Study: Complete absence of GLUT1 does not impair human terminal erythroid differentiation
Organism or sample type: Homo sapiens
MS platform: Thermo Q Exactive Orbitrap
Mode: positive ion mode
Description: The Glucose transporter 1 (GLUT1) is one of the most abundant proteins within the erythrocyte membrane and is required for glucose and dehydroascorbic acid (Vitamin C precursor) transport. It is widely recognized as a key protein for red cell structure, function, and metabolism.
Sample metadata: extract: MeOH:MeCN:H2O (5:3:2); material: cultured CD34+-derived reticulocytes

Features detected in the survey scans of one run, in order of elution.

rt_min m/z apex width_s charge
2.06 84.0563 2.6e4 9 -
2.06 154.0973 2.3e4 9 -
2.06 112.0634 2.1e4 9 -
2.06 319.3104 1.7e4 2 -
2.06 194.1537 1.3e4 3 -
2.06 172.9561 1.3e4 3 -
2.06 195.1226 1.2e4 2 -
2.07 355.0694 2.9e5 2 1
2.07 72.0690 2.8e5 3 -
2.07 113.0712 2.8e5 10 -
2.07 284.3307 1.2e5 3 1
2.07 415.2108 9.3e4 2 -
2.07 413.0723 7.0e4 2 -
2.07 138.0661 6.0e4 9 -
2.07 235.1327 5.4e4 2 -
2.07 96.0561 5.4e4 3 -
2.07 437.1929 4.2e4 1 -
2.07 96.0687 3.9e4 3 -
2.07 373.0799 3.8e4 2 -
2.07 315.1560 3.6e4 2 -
2.07 123.0554 3.2e4 10 -
2.07 75.0561 3.0e4 3 -
2.07 510.3911 2.7e4 7 -
2.07 84.0450 2.3e4 9 -
2.07 115.0505 2.2e4 9 -
2.07 112.0508 2.0e4 13 -
2.08 295.1899 2.3e5 2 -
2.08 342.3362 1.1e5 2 -
2.08 331.3102 9.0e4 2 -
2.08 271.1875 3.6e4 2 -
2.08 775.5683 2.4e4 16 -
2.08 436.1483 2.2e4 2 -
2.08 578.2717 1.2e4 3 -
2.08 440.4092 2.1e5 2 1
2.08 358.3674 1.2e5 2 1
2.08 172.1694 5.6e4 2 -
2.08 117.0661 3.5e4 4 -
2.08 379.3677 2.0e4 2 -
2.08 221.1510 1.9e4 2 -
2.08 195.1378 1.7e4 2 -
2.08 330.2635 1.3e4 4 -
2.09 251.1638 5.6e4 2 -
2.09 368.3517 3.8e4 2 -
2.09 270.7217 3.1e4 2 -
2.10 179.1064 1.8e5 2 -
2.10 409.3417 1.2e5 2 1
2.10 256.2266 5.5e4 2 -
2.10 413.2864 4.9e4 2 -
2.10 201.1846 1.9e4 2 -
2.10 327.2507 1.1e4 4 -
2.11 431.3237 1.7e5 2 1
2.11 205.1220 1.0e5 2 -
2.11 329.1490 6.8e4 2 -
2.11 335.2187 5.9e4 4 -
2.11 300.2891 3.6e4 2 -
2.11 153.1272 1.8e4 4 -
2.11 459.3286 1.6e4 4 -
2.11 137.1324 1.4e4 3 -
2.11 191.1065 1.3e4 3 -
2.12 806.5655 2.9e5 2 1
2.12 804.5493 2.6e5 2 1
2.12 149.0596 1.7e5 2 -
2.12 754.5344 1.2e5 2 1
2.12 768.5878 1.1e5 14 -
2.12 808.5826 1.1e5 14 1
2.12 601.3465 9.6e4 2 1
2.12 796.5431 9.0e4 2 1
2.12 723.5398 8.3e4 2 -
2.12 830.5655 7.6e4 3 1
2.12 790.5690 7.4e4 2 1
2.12 450.3542 7.1e4 2 1
2.12 816.5856 6.9e4 2 1
2.12 858.5809 6.9e4 3 1
2.12 212.2005 6.4e4 2 -
2.12 672.4559 6.0e4 2 -
2.12 317.1718 5.8e4 2 -
2.12 140.0680 5.5e4 2 -
2.12 794.5653 5.2e4 5 1
2.12 840.5704 5.2e4 3 1
2.12 835.6642 4.8e4 3 1
2.12 728.5180 4.6e4 2 -
2.12 778.5334 3.9e4 3 -
2.12 828.5491 3.7e4 3 -
2.12 650.4742 3.6e4 17 1
2.12 794.5277 3.4e4 3 -
2.12 814.5706 3.3e4 2 -
2.12 413.2657 3.1e4 3 -
2.12 132.0767 2.9e4 4 -
2.12 824.5762 2.9e4 2 -
2.12 374.1405 2.8e4 2 -
2.12 697.5238 2.6e4 4 -
2.12 753.5876 2.6e4 2 -
2.12 341.2503 2.5e4 18 -
2.12 833.6440 2.4e4 3 -
2.12 383.2581 2.2e4 2 -
2.12 327.2709 2.2e4 21 -
2.12 183.1742 1.9e4 5 -
2.12 793.5537 1.9e4 4 -
2.12 772.5189 1.7e4 6 -
2.12 371.2764 1.6e4 5 -
2.12 415.3023 1.4e4 5 -
2.12 786.5017 1.4e4 15 -
2.12 770.5970 1.3e4 3 -
2.12 722.5098 1.1e4 5 -
2.12 742.5365 7.3e4 22 1
2.12 278.2473 6.7e4 2 -
2.12 764.5206 6.1e4 10 1
2.12 774.5643 4.8e4 19 -
2.12 191.1427 4.7e4 2 -
2.12 241.1406 3.6e4 3 -
2.12 454.3883 3.5e4 2 -
2.12 321.2397 2.0e4 10 -
2.12 127.0866 1.9e4 13 -
2.12 402.3721 1.6e4 3 -
2.12 623.3284 1.4e4 2 -
2.13 323.1588 2.3e5 4 1
2.13 299.0613 1.8e5 2 -
2.13 277.1793 1.6e5 2 -
2.13 98.0717 1.6e5 5 -
2.13 282.0500 1.5e5 2 -
2.13 97.0765 1.2e5 5 -
2.13 95.0609 1.1e5 6 -
2.13 283.0473 1.1e5 2 -
2.13 136.0868 9.7e4 10 -
2.13 248.0585 9.0e4 2 -
2.13 307.1874 8.5e4 2 -
2.13 207.0319 8.4e4 2 -
2.13 124.0506 8.0e4 10 -
2.13 221.1169 7.4e4 2 -
2.13 337.2342 7.3e4 3 -
2.13 68.0503 6.5e4 10 -
2.13 72.0452 6.4e4 10 -
2.13 323.0762 5.9e4 2 -
2.13 315.0923 5.5e4 2 -
2.13 96.0687 5.1e4 6 -
2.13 120.0558 4.9e4 10 -
2.13 170.0962 4.9e4 4 -
2.13 152.0817 4.3e4 10 -
2.13 135.0792 4.2e4 12 -
2.13 264.0897 4.1e4 2 -
2.13 302.2320 4.0e4 2 -
2.13 285.2053 3.8e4 3 -
2.13 108.0559 3.3e4 10 -
2.13 175.0977 3.1e4 10 -
2.13 342.3724 3.0e4 2 -
2.13 82.0488 2.9e4 10 -
2.13 134.0712 2.9e4 10 -
2.13 209.1534 2.8e4 2 -
2.13 165.0770 2.6e4 9 -
2.13 449.3625 2.6e4 2 -
2.13 160.0742 2.3e4 11 -
2.13 86.0607 2.2e4 10 -
2.13 126.0663 2.1e4 9 -
2.13 100.0510 1.8e4 5 -
2.13 94.0531 1.6e4 5 -
2.13 408.3314 1.5e4 2 -
2.13 200.0929 1.5e4 14 -
2.13 225.0425 1.4e4 4 -
2.13 369.3833 1.3e4 6 -
2.13 361.2339 1.2e4 3 -
2.13 101.0350 1.2e4 4 -
2.13 147.0663 1.1e4 7 -
2.13 129.0659 1.1e4 8 -
2.14 381.2601 2.4e5 2 1
2.14 376.3051 1.8e5 2 1
2.14 420.3311 1.5e5 2 1
2.14 191.1792 9.7e4 2 -
2.14 222.0944 6.9e4 1 -
2.14 464.3576 5.5e4 2 -
2.14 252.1196 5.4e4 1 -
2.14 135.1168 4.4e4 2 -
2.14 448.3625 3.7e4 2 -
2.14 341.2679 3.0e4 2 -
2.14 213.1846 2.3e4 3 -
2.14 227.2001 1.8e4 5 -
2.14 339.1327 1.7e4 4 -
2.14 197.1898 1.5e4 6 -
2.14 425.2865 9.5e4 2 -
2.14 404.3365 6.9e4 2 -
2.14 151.0969 5.6e4 4 -
2.14 391.1460 2.2e4 2 -
2.14 533.4306 1.8e4 2 -
2.14 305.2318 9.3e3 2 -
2.15 167.0701 2.4e5 2 -
2.15 447.0985 6.9e4 3 1
2.15 339.2501 6.7e4 2 -
2.15 193.1222 3.9e4 1 -
2.15 301.1541 2.7e4 3 -
2.15 253.2158 2.4e4 6 -
2.15 400.3777 1.8e4 3 -
2.15 237.1846 1.7e4 3 -
2.16 487.0910 1.1e5 3 1
2.16 357.2781 6.5e4 2 1
2.16 465.1094 4.5e4 2 -
2.16 445.3391 4.3e4 2 -
2.16 510.1671 3.4e4 3 1
2.16 273.1092 2.4e4 2 -
2.16 135.0665 1.9e4 9 -
2.16 233.1539 1.1e4 2 -
2.17 380.2554 2.8e5 14 -
2.17 182.0090 2.7e5 2 -
2.17 122.0714 1.8e5 10 -
2.17 163.0976 1.7e5 6 1
2.17 110.0716 9.1e4 10 -
2.17 492.4039 6.6e4 3 1
2.17 148.0867 4.1e4 6 -
2.17 547.4824 3.8e4 3 1
2.17 121.0635 3.4e4 5 -
2.17 149.0821 2.6e4 14 -
2.17 72.0816 2.6e4 8 -
2.17 264.2681 2.4e4 12 -
2.17 114.1028 2.0e4 9 -
2.17 202.1085 1.7e4 11 -
2.17 385.2918 1.5e4 4 -
2.17 177.1133 1.3e4 8 -
2.17 362.2447 1.1e4 7 -
2.17 473.3444 9.1e3 3 -
2.17 174.1275 8.5e3 4 -
2.18 111.0920 1.9e5 6 -
2.18 126.1026 1.5e5 6 -
2.18 87.0923 1.4e5 6 -
2.18 112.0872 1.3e5 10 -
2.18 128.1183 8.8e4 5 -
2.18 153.1133 6.3e4 9 -
2.18 524.2739 6.2e4 3 1
2.18 74.0608 5.2e4 10 -
2.18 70.0659 5.1e4 6 -
2.18 109.0764 5.0e4 10 -
2.18 155.1289 4.8e4 6 -
2.18 113.1076 4.5e4 6 -
2.18 138.1024 4.1e4 6 -
2.18 327.2136 3.7e4 8 -
2.18 140.1180 3.3e4 5 -
2.18 167.1289 3.0e4 7 -
2.18 281.1646 3.0e4 3 -
2.18 125.1074 2.7e4 5 -
2.18 150.1025 2.7e4 12 -
2.18 152.1180 2.5e4 6 -
2.18 101.1078 2.1e4 4 -
2.18 194.1398 1.9e4 5 -
2.18 249.1831 1.8e4 8 -
2.18 154.1337 1.8e4 3 -
2.18 169.1446 1.7e4 9 -
2.18 179.1288 1.4e4 2 -
2.18 374.3776 1.3e4 3 -
2.18 298.3463 1.2e4 4 -
2.18 442.3888 9.4e3 3 -
2.18 178.1086 8.6e3 3 -
2.18 429.0881 5.3e4 4 -
2.18 186.1850 1.4e4 3 -
2.18 403.2411 1.1e4 11 -
2.18 429.3183 9.5e3 4 -
2.19 112.0182 6.4e4 2 -
2.19 312.3618 6.2e4 4 1
2.19 139.9877 5.9e4 4 -
2.19 359.3413 4.7e4 3 1
2.19 255.2313 2.5e4 2 -
2.19 573.4097 1.9e4 4 -
2.19 237.2209 1.4e4 3 -
2.19 129.0183 1.3e4 2 -
2.19 325.2003 1.1e4 2 -
2.20 532.3836 1.9e5 3 1
2.20 111.0205 1.5e5 4 -
2.20 445.3152 1.1e5 3 1
2.20 73.0656 9.5e4 2 -
2.20 111.0080 7.8e4 3 -
2.20 329.1588 6.6e4 3 -
2.20 655.4627 6.3e4 3 1
2.20 139.0024 5.8e4 3 -
2.20 71.0496 5.1e4 3 -
2.20 370.3673 5.1e4 3 -
2.20 558.3993 3.7e4 3 -
2.20 315.2160 3.5e4 3 -
2.20 588.4459 2.7e4 3 -
2.20 416.3876 2.7e4 4 -
2.20 141.9832 2.7e4 2 -
2.20 90.5075 2.2e4 3 -
2.20 241.1067 2.1e4 3 -
2.20 99.5127 2.1e4 7 -
2.20 245.0652 2.0e4 3 -
2.20 184.9854 2.0e4 2 -
2.20 506.4197 1.7e4 3 -
2.20 179.1428 1.6e4 8 -
2.20 300.2893 1.6e4 2 -
2.20 95.0861 1.5e4 3 -
2.20 131.5335 1.1e4 7 -
2.20 747.5701 1.1e4 40 -
2.20 529.4720 7.3e4 3 1
2.20 605.3260 5.5e4 3 1
2.20 595.2973 3.4e4 3 -
2.20 280.2629 1.9e4 2 -
2.20 418.4037 1.7e4 3 -
2.20 452.2762 1.3e4 7 -
2.21 623.3543 1.2e5 2 1
2.21 468.4404 1.1e5 3 1
2.21 618.3989 1.0e5 2 1
2.21 266.2110 6.5e4 2 -
2.21 221.1533 6.0e4 2 -
2.21 545.3097 5.4e4 2 -
2.21 165.0909 4.7e4 2 -
2.21 470.3679 2.3e4 2 -
2.21 463.3776 9.8e3 2 -
2.22 437.3730 2.2e5 2 1
2.22 365.2657 1.8e5 2 1
2.22 289.1533 1.2e5 2 -
2.22 388.3413 1.1e5 2 -
2.22 360.3101 9.7e4 2 -
2.22 402.2373 4.5e4 17 -
2.22 98.9846 4.3e4 2 -
2.22 211.1090 4.0e4 2 -
2.22 387.2710 3.9e4 2 -
2.22 426.3418 2.8e4 2 -
2.22 382.3156 2.4e4 2 -
2.22 203.1429 1.9e4 5 -
2.22 541.3704 1.8e4 2 -
2.22 528.3076 1.8e4 3 -
2.22 478.2922 1.4e4 4 -
2.22 786.6535 1.0e4 43 -
2.23 404.3363 2.9e5 2 1
2.23 448.3625 2.7e5 3 1
2.23 267.1715 2.2e5 2 -
2.23 219.2105 1.6e5 3 1
2.23 492.3886 1.4e5 2 1
2.23 432.3677 1.3e5 3 1
2.23 198.1850 1.1e5 2 -
2.23 497.3440 9.7e4 2 1
2.23 417.3444 9.0e4 2 -
2.23 235.1690 7.6e4 2 -
2.23 151.0963 6.7e4 2 -
2.23 343.2449 4.8e4 2 -
2.23 299.2187 4.3e4 2 -
2.23 425.2656 3.3e4 3 -
2.23 536.4147 3.2e4 2 -
2.23 369.2991 2.5e4 2 -
2.23 195.1225 2.4e4 3 -
2.23 321.2631 2.4e4 2 -
2.23 325.2731 1.8e4 2 -
2.23 650.4383 1.8e4 7 -
2.23 121.1014 1.7e4 3 -
2.23 135.1167 1.3e4 4 -
2.23 453.3179 1.9e5 3 1
2.23 476.3938 7.1e4 3 1
2.23 163.1479 4.2e4 3 -
2.23 335.2187 4.1e4 3 -
2.23 104.1074 2.9e4 44 -
2.23 520.4203 1.9e4 2 -
2.23 330.2631 1.3e4 2 -
2.24 167.0553 2.9e5 2 -
2.24 281.0506 2.9e5 2 -
2.24 299.0786 2.5e5 2 1
2.24 224.0629 2.1e5 2 -
2.24 355.0694 2.0e5 2 1
2.24 434.1689 1.8e5 2 1
2.24 427.0670 1.7e5 2 1
2.24 322.0771 1.2e5 2 -
2.24 530.2871 9.1e4 3 1
2.24 406.1377 8.3e4 2 -
2.24 248.0585 8.1e4 2 -
2.24 150.0444 7.5e4 1 -
2.24 207.0320 6.2e4 2 -
2.24 365.1354 6.2e4 2 -
2.24 299.0613 5.3e4 2 -
2.24 163.0752 4.7e4 2 -
2.24 282.0500 4.5e4 2 -
2.24 151.0416 4.1e4 2 -
2.24 295.2262 3.9e4 4 -
2.24 174.0400 3.6e4 2 -
2.24 469.0517 3.1e4 2 -
2.24 264.0898 3.0e4 2 -
2.24 317.2082 2.7e4 4 -
2.24 552.2687 2.2e4 2 -
2.24 469.2921 2.1e4 2 -
2.24 277.2157 1.5e4 4 -
2.25 98.0718 7.8e4 8 -
2.25 281.2470 4.2e4 3 -
2.25 128.1183 4.1e4 8 -
2.25 335.1248 3.2e4 2 -
2.25 75.0561 1.4e4 9 -
2.25 84.0563 1.2e4 6 -
2.25 135.0665 1.2e4 10 -
2.25 139.1229 8.3e3 3 -
2.26 388.3931 1.3e5 5 1
2.26 193.1585 2.8e4 5 -
2.26 263.1977 1.2e4 3 -
2.26 707.5402 7.4e3 19 -
2.27 200.2007 9.3e4 3 -
2.27 399.2501 9.1e4 2 -
2.27 221.1535 3.7e4 2 -
2.27 456.4037 1.2e4 3 -
2.27 241.1407 8.9e3 8 -
2.28 281.1719 2.9e5 2 -
2.28 443.2093 1.2e5 2 -
2.28 429.3722 9.8e4 5 1
2.28 711.4074 3.1e4 3 -
2.28 185.1162 2.5e4 3 -
2.28 469.3646 2.0e4 4 -
2.28 556.3020 1.5e4 2 -
2.28 282.2787 1.2e4 4 -
2.28 794.5287 9.1e3 8 -
2.28 274.2736 9.0e3 29 -
